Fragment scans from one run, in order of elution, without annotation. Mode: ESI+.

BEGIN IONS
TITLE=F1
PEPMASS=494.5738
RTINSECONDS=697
226.9511 4
242.2840 1
270.3121 1
294.9382 1
362.9302 1
494.5677 100
END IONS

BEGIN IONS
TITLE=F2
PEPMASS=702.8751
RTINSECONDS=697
126.0295 11
158.9629 22
199.1674 11
226.9507 86
291.8028 10
292.2790 10
362.9279 28
363.9272 10
430.9130 100
432.9524 11
498.9027 35
563.8409 14
566.8862 12
662.4774 11
698.9716 10
699.4801 50
700.4841 32
701.3076 13
END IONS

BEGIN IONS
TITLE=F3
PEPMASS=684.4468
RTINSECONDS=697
226.9528 14
260.0869 7
264.9497 7
271.0719 10
394.2338 10
395.2566 7
430.2095 17
430.9214 7
431.2134 19
431.9136 7
432.2100 15
461.0578 7
612.0906 7
613.3282 10
620.8967 7
681.5121 9
682.3904 7
684.4396 100
END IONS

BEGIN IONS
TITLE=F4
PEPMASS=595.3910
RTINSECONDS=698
158.9618 59
171.0661 34
226.9536 77
285.1537 45
294.9322 67
312.3260 38
317.2130 37
320.8667 52
362.9278 100
422.8617 36
430.9086 52
439.4661 51
469.2305 37
525.2894 80
530.8226 37
547.3143 40
592.8923 41
593.5067 49
END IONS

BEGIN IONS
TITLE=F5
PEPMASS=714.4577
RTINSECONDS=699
226.9464 63
327.3019 28
379.2259 25
388.8674 37
432.2304 56
441.2573 26
460.2248 45
501.2253 36
576.9019 33
583.2467 36
584.2487 36
624.0541 28
627.2385 45
630.2394 26
675.2390 27
711.4308 100
712.4293 34
712.4949 34
END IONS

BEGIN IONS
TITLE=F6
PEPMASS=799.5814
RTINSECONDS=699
226.9518 21
252.8737 6
265.9627 8
339.1307 5
362.9241 17
370.9081 6
430.9183 7
498.9004 9
566.8939 10
581.0491 5
592.8122 10
629.4103 5
634.8757 7
660.7922 6
677.4957 5
773.4865 5
797.5447 8
799.5699 100
END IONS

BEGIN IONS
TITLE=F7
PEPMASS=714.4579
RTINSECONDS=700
166.0422 36
227.0069 35
269.0373 45
271.1509 37
363.2740 35
438.4005 38
448.3336 34
537.3253 46
550.7350 34
584.4132 38
628.3901 37
643.4182 35
647.6968 43
648.5938 40
685.0956 36
695.4083 44
703.0192 35
712.6087 100
END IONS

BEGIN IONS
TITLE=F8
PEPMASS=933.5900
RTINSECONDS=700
227.0080 32
473.3603 23
487.3300 37
489.3480 25
503.3650 59
504.3656 24
545.3757 24
549.3798 22
550.3918 39
551.3911 30
578.4258 31
603.4117 28
605.4197 31
607.4017 23
636.4472 100
637.4481 36
665.4554 28
693.4594 33
END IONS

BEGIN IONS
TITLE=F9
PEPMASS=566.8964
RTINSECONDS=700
99.0666 14
159.0014 27
227.0045 100
259.1715 12
282.3422 11
295.0125 26
361.0931 10
361.3163 11
363.0122 70
364.0159 14
365.0105 10
380.1792 11
431.0157 32
434.0809 11
521.7188 13
522.7136 14
548.7042 18
564.7499 29
END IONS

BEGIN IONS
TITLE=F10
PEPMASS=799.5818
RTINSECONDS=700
170.1480 25
227.0052 100
229.0262 25
257.1439 31
278.0674 22
286.9768 27
319.3068 24
344.9378 23
363.0180 47
402.3798 26
459.1454 22
495.9289 24
499.0281 30
591.5436 27
592.9630 23
663.6959 23
728.6312 36
797.7397 31
END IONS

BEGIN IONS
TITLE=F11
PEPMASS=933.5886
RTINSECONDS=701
227.0558 39
487.4479 41
488.4502 38
490.4656 34
503.4854 41
504.4898 35
532.4979 31
535.4880 29
546.5414 28
550.5270 62
551.5203 49
564.5399 30
574.5437 35
577.5638 28
636.5991 100
637.6034 43
665.6181 43
666.6183 33
END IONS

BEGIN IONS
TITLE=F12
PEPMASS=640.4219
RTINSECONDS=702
108.1391 55
122.1556 53
159.0430 62
160.0423 54
224.9838 60
227.0639 67
228.0669 100
228.0910 52
243.0392 61
266.2488 54
281.2672 51
506.1011 56
511.8318 55
543.1060 52
569.6015 71
571.5771 55
611.7209 66
637.6310 49
END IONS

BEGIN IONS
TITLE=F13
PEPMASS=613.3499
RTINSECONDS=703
175.0271 57
214.1787 55
227.0547 47
235.2504 60
313.3213 47
339.1731 66
342.2009 47
356.2364 45
380.0875 46
403.1111 57
427.4383 47
441.4991 49
610.7848 47
610.8685 56
611.5993 66
611.6552 60
611.7249 100
611.8480 67
END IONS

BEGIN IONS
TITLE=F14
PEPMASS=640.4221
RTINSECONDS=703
108.1312 75
159.0382 40
198.0678 39
227.0663 57
229.1893 44
244.2383 38
261.2516 39
266.0925 61
289.2723 44
344.3253 37
367.1283 36
375.3982 39
565.6212 35
569.5435 36
569.5901 100
570.6272 42
591.5493 35
591.5831 42
END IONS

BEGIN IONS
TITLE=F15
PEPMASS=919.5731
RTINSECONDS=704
227.0619 61
266.0905 25
363.0948 42
431.1223 27
492.4925 26
503.4830 28
567.1691 24
591.5444 100
592.5523 33
593.5580 40
594.5717 20
659.6045 31
660.6130 23
678.6381 26
832.9567 37
901.9633 22
917.9822 23
918.0310 21
END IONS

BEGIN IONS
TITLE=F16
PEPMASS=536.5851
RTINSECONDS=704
108.1298 40
130.0484 41
159.0389 73
266.0899 86
267.0971 40
295.2520 42
374.9126 41
375.8151 40
385.9669 43
435.7625 44
472.0047 62
494.7689 100
495.7743 70
533.8011 52
534.4048 54
534.7576 43
534.8582 73
535.0400 41
END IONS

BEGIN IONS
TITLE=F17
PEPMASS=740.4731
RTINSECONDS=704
134.1553 20
159.0385 40
201.0460 21
227.0626 100
244.0518 20
266.0964 33
363.1042 29
402.1273 25
431.1082 21
431.1429 28
432.4278 25
448.1079 24
456.4950 24
470.1507 22
473.1689 20
499.1464 26
607.6700 21
737.8549 20
END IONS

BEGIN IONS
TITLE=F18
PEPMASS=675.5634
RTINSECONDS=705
129.0130 28
133.1519 28
198.0718 32
227.0607 58
235.2426 78
236.2399 41
266.0892 52
347.4260 30
348.4233 34
363.1065 100
402.1288 34
431.1205 34
470.1533 80
503.6800 65
538.1704 42
657.7957 31
672.7144 30
673.7006 28
END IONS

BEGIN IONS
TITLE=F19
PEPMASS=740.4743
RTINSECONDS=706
159.0411 55
193.2314 20
222.0849 20
227.0589 100
266.0867 57
278.3169 20
363.0958 28
402.1226 21
431.1266 28
432.1154 22
470.1502 34
499.1468 35
538.1710 63
606.1895 32
609.1865 20
676.8035 26
737.8513 73
738.8559 41
END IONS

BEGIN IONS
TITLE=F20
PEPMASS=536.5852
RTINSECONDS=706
151.1704 28
198.0671 33
227.0623 33
231.2103 28
266.0889 100
267.0908 40
275.3359 28
289.0797 31
402.1371 27
459.1960 30
472.0310 32
494.7726 68
495.5976 27
495.7697 45
533.6207 32
534.5985 28
534.7689 30
534.8185 34
END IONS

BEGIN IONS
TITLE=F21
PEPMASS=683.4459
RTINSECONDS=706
152.0921 33
159.0399 35
207.2353 34
217.0261 36
219.0220 33
227.0596 33
243.0454 32
253.3158 31
301.3033 40
344.1744 35
429.3000 46
431.1070 33
495.8308 33
504.3784 48
598.6160 32
613.6289 100
680.7941 32
681.7159 63
END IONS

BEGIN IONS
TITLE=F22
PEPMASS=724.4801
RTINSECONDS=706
187.2404 34
227.0609 77
244.0614 37
444.4466 57
446.4314 100
499.2455 35
585.3544 35
641.7830 74
642.7938 56
657.6990 41
658.6665 53
659.8191 36
677.8301 46
678.8167 38
685.7616 92
686.7654 58
721.8719 53
721.9601 40
END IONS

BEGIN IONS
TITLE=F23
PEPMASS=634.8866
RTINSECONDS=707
142.1360 7
159.0396 36
185.1680 7
227.0612 95
266.0855 10
295.0821 12
363.1024 100
364.1109 21
431.1230 77
432.1328 10
487.1417 10
499.1465 34
567.1599 9
569.5933 8
570.6040 9
631.9056 7
632.7614 8
632.8071 10
END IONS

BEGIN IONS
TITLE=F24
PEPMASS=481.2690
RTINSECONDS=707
122.1582 46
165.1012 64
227.0552 48
247.2286 41
254.7662 57
261.2574 39
275.2867 46
303.2870 48
350.3106 46
385.8153 42
441.5141 100
442.5178 59
444.5131 56
448.4504 44
478.4808 46
478.7116 43
479.4808 80
479.5154 51
END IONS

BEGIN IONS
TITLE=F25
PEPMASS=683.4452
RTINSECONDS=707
123.1592 56
159.0392 65
190.2106 51
227.0598 100
323.0124 47
327.3525 49
444.1015 46
481.4639 48
527.4658 46
538.1633 48
541.6371 45
601.7089 43
610.8605 43
644.8116 51
648.8012 55
665.7144 47
680.9843 44
681.9404 47
END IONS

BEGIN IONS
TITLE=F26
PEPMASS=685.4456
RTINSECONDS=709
123.1634 6
159.0405 5
163.0812 7
171.1667 7
190.1746 5
227.0580 8
231.1739 5
241.2857 5
245.2164 5
266.0908 8
520.8425 5
561.4961 5
614.6341 8
630.1589 5
645.9027 6
682.8523 8
683.2810 5
683.7642 100
END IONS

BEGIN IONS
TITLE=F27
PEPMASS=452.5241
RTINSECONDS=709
231.2042 47
266.1058 64
268.9059 59
285.0927 50
291.0427 45
317.0999 46
338.0159 53
383.1875 62
384.0726 55
385.3338 100
385.4158 47
411.8598 49
413.4774 47
419.4372 53
449.4093 47
449.5081 54
END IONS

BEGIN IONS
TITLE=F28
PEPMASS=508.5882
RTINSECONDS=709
155.1441 91
209.1338 39
227.0590 37
227.1598 41
271.2746 57
305.1190 42
336.1227 41
353.3345 52
402.9557 43
437.4478 58
438.3680 37
438.4478 39
441.5095 100
464.1876 45
466.7294 57
506.5345 55
506.8067 59
506.9343 39
END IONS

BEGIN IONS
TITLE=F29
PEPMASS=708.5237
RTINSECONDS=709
215.1677 9
227.0629 28
307.2656 10
402.1249 11
439.4148 20
440.4211 16
495.5043 100
496.5056 20
497.5102 19
551.5944 40
552.6016 11
607.6812 13
608.6836 10
639.7271 12
663.7741 67
663.8271 10
664.7732 29
705.8348 23
END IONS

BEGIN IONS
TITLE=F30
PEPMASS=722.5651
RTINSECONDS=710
95.8710 3
142.0052 3
159.0362 3
227.0569 8
237.2825 4
244.0612 3
320.7046 3
329.3504 3
448.1108 3
522.0198 3
629.6642 3
641.7914 5
654.7157 3
680.8388 6
685.7647 100
686.7678 19
686.8991 4
720.1694 8
END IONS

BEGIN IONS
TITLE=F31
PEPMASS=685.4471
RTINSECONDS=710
227.0573 9
363.0982 5
380.0984 6
448.1206 5
664.7695 9
666.7583 5
675.6533 5
683.7657 100
END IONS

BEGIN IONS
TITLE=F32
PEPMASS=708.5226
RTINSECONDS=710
227.0627 7
266.0892 10
383.3229 11
439.4160 55
440.4136 14
495.5052 100
496.5102 61
497.5158 10
551.5957 59
552.6024 19
553.5916 11
607.6894 18
609.6960 6
663.7761 76
664.7772 44
665.7772 17
704.8221 11
706.8367 13
END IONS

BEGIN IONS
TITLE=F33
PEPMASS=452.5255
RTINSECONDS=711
204.0067 49
227.0939 51
239.2585 51
246.1839 46
277.2319 55
319.0528 94
379.3123 51
383.3889 62
387.1650 53
393.4105 65
396.6627 45
413.4608 44
419.4578 100
449.4958 44
450.2559 45
450.4629 54
END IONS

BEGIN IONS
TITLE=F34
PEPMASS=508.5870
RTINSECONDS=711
108.1320 28
133.1451 29
199.1960 32
261.2603 40
370.3323 28
437.4487 61
441.5106 54
442.5159 64
454.9188 29
455.9511 29
466.7338 100
482.5253 33
501.0576 32
504.7630 30
505.2372 37
505.4520 31
505.5671 29
506.7664 46
END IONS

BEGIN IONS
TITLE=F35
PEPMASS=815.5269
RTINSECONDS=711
123.1303 34
133.0533 35
151.1972 56
227.0594 100
268.1003 34
282.0256 32
315.3406 37
317.3589 37
350.0680 32
363.1021 41
379.1456 34
421.8872 41
443.0657 35
485.5367 40
581.7045 39
589.6392 34
592.1895 35
779.8640 34
END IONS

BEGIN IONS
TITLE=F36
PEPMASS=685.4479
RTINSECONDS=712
227.0623 12
683.7670 100
END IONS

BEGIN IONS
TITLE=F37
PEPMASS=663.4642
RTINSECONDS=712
159.0434 8
173.1609 8
227.0630 28
307.2585 13
321.0135 9
363.1050 10
383.3241 12
439.4183 55
440.4172 14
495.5070 100
496.5079 59
497.5120 17
551.5913 9
552.6096 14
607.6855 38
608.6914 12
660.8047 9
661.8163 8
END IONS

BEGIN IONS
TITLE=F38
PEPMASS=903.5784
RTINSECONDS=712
227.0605 27
363.1006 17
460.4531 18
461.4531 20
492.4947 26
493.4923 19
505.4786 17
519.4973 33
520.5024 100
521.5027 35
533.5159 17
606.5792 56
607.5848 35
635.5933 15
771.2333 22
885.9827 19
886.9921 19
887.9926 18
END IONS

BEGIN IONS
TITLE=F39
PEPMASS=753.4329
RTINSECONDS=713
84.9563 9
94.1113 12
107.0054 9
227.0624 16
321.0153 7
345.4150 9
420.4610 9
431.1319 10
574.9770 8
664.2598 8
684.7734 9
685.7730 100
685.8901 9
686.7759 69
687.7814 14
711.7292 14
732.2037 8
751.8646 12
END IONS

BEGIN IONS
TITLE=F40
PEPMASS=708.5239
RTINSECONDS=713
383.3264 3
439.4186 12
440.4234 6
495.5105 47
496.5141 20
497.5161 4
551.6003 25
552.6043 10
553.6045 3
607.6910 14
608.6916 5
663.7827 100
664.7853 55
665.7888 10
END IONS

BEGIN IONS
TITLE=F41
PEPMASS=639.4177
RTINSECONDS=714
130.0453 68
159.0407 80
199.1953 76
215.2051 49
227.0652 76
228.0693 85
269.1081 45
337.0921 76
359.3737 40
363.1120 88
391.3766 52
427.4916 40
553.5659 58
569.5905 100
570.5950 41
602.7208 53
637.6960 62
637.7462 51
END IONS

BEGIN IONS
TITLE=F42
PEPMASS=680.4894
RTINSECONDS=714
383.3275 5
439.4205 25
440.4269 11
495.5095 88
496.5099 26
497.5136 12
551.6016 26
552.6028 20
553.6150 5
607.6897 16
608.6920 8
613.6423 5
614.6450 5
615.6530 5
663.7826 100
664.7852 40
665.7889 19
677.8264 5
END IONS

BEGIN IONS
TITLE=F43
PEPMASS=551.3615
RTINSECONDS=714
139.0217 17
159.0444 18
199.1897 17
227.0619 20
243.2715 18
415.7155 20
419.4948 19
465.7510 18
467.4883 20
481.4953 100
482.4725 16
495.7962 17
508.8017 17
548.6187 21
548.7586 18
548.8367 17
549.5686 17
549.6082 17
END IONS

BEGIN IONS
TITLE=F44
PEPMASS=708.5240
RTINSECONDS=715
383.2358 2
384.2408 2
439.3110 10
440.3155 3
495.3888 59
496.3909 17
497.3920 3
551.4653 30
552.4658 12
607.5403 12
608.5464 6
663.6192 100
664.6217 43
665.6269 9
END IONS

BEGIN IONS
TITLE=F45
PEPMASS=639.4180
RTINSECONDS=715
90.9987 35
130.0157 34
158.9974 100
162.0507 34
165.0545 38
199.1267 33
227.0077 52
228.0103 33
266.0319 33
271.2143 33
273.0202 38
337.0079 35
353.8879 40
363.0086 38
437.2740 34
524.4152 39
593.7467 35
634.4857 34
END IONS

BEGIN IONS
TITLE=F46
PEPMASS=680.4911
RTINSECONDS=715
135.0361 8
227.0078 6
383.2335 14
439.3099 34
440.3117 4
495.3879 86
496.3929 26
497.3949 8
503.5584 4
551.4653 33
552.4725 17
607.5397 14
609.5498 4
663.6168 100
664.6196 53
665.6293 12
677.6075 4
678.6500 7
END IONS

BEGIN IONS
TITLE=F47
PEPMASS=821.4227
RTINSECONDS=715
147.1338 7
161.1508 8
164.1782 7
227.0053 16
239.1807 7
298.9911 7
305.0482 7
348.8174 7
453.1917 7
485.4105 7
499.0282 8
525.9479 7
685.6025 100
686.6102 42
687.4927 7
687.6075 20
819.6732 11
819.8005 9
END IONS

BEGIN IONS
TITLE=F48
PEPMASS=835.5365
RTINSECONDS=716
159.0024 6
173.1213 100
174.1242 10
175.1469 4
176.1863 10
192.1748 4
227.0080 32
266.0246 6
363.0139 9
369.3381 4
431.0207 6
530.9659 6
567.0325 23
635.0327 5
685.6051 5
697.3923 5
703.0392 10
771.6921 4
END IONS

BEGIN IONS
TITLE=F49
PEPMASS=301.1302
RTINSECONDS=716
133.1183 40
165.0545 41
169.0833 39
177.1546 41
184.9328 100
186.9333 65
190.9404 39
217.1304 34
233.0330 65
241.2197 42
243.1837 36
254.9505 32
273.2207 42
283.2450 32
299.1562 40
299.1869 36
299.2191 33
299.2595 35
END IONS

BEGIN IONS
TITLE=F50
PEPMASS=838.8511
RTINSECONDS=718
159.0408 16
173.1623 100
174.1674 15
176.2256 15
227.0610 91
266.0937 11
295.0823 13
363.1042 24
431.1220 36
499.1443 16
538.1649 11
567.1614 50
568.1682 15
635.1848 32
703.2054 35
705.2239 10
771.2266 14
771.8757 10
END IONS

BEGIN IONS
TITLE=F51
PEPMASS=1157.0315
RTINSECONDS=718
227.0620 27
266.0941 31
363.0962 19
397.4221 12
408.3223 10
448.1314 11
491.5690 10
494.8036 100
495.8060 64
496.8190 17
499.1427 27
499.3279 11
546.1701 11
567.1502 10
611.2511 10
985.3452 12
1077.3918 15
1129.4043 10
END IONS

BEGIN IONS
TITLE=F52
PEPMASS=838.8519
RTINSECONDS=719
142.0880 9
159.0393 14
173.1596 41
174.1608 10
227.0587 100
266.0865 11
363.1034 18
431.1206 38
432.1197 11
433.1262 9
499.1436 13
567.1594 64
635.1829 30
703.2045 32
748.6589 8
771.2174 17
772.2288 12
772.8459 8
END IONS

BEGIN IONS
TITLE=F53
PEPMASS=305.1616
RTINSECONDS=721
99.0031 21
118.9622 23
128.1505 19
130.0482 21
166.0407 27
200.9103 27
249.3042 21
302.2849 24
302.3368 20
303.2549 49
303.2848 100
END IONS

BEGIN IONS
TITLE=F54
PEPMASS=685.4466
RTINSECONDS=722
104.0984 7
159.0350 7
198.0737 7
227.0594 17
266.0897 6
270.0878 6
290.3572 6
431.1159 6
441.3242 6
519.1813 6
522.8392 6
596.1735 6
607.3369 6
664.1786 6
681.7212 7
681.7892 6
683.7638 100
683.8713 7
END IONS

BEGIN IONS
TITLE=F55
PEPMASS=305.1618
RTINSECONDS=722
130.0508 39
187.1478 39
259.2018 46
259.9619 31
262.2878 46
303.2478 100
303.2791 77
END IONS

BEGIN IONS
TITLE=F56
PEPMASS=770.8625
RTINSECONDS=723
108.1337 8
159.0393 27
227.0592 100
266.0906 15
295.0266 6
346.1791 6
363.1035 17
408.3929 8
431.1214 26
441.9685 6
499.1418 37
505.5013 7
567.1635 12
570.1527 6
577.7932 7
602.2551 7
635.1705 11
770.8647 7
END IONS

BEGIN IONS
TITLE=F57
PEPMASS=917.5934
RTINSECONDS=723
227.0587 46
363.1060 36
431.1156 32
494.7999 44
495.8190 27
531.4944 25
592.5432 25
605.5491 26
677.6102 27
705.6556 29
811.9335 25
849.9606 25
855.9603 100
857.9741 25
886.9896 35
888.9700 26
901.0277 32
914.0923 25
END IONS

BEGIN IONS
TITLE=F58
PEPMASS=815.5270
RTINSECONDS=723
122.1581 34
150.1948 44
159.0415 89
201.0531 30
217.1845 34
227.0620 98
228.0850 34
324.1257 42
406.3197 34
473.2429 31
475.1547 71
494.7941 36
532.6212 32
579.1386 35
615.2563 31
616.5854 42
732.8726 36
813.9455 100
END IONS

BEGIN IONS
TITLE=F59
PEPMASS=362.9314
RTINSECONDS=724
130.0191 3
158.0331 4
159.0011 53
160.0060 3
227.0049 100
228.0086 3
228.0657 3
229.0045 3
248.1488 3
295.0028 3
295.0302 3
305.2173 3
315.3313 3
329.2598 3
338.1171 3
360.2597 3
361.2315 11
361.3173 5
END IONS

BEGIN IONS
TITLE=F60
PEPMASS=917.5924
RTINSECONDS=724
227.0051 100
266.0237 63
431.0120 66
476.3679 52
495.6870 62
515.3626 55
545.3734 54
591.4089 98
592.4133 71
607.3987 70
641.6053 51
838.7512 57
855.7465 89
857.7482 78
858.7631 54
859.7767 57
867.7589 51
868.7574 52
END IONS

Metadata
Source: Cyanobacteria
Mass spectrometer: maXis
Preparation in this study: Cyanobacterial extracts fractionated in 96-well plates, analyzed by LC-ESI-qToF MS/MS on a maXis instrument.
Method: LC-ESI-qToF MS/MS, maXis
Dataset: Cyanobacteria
MassIVE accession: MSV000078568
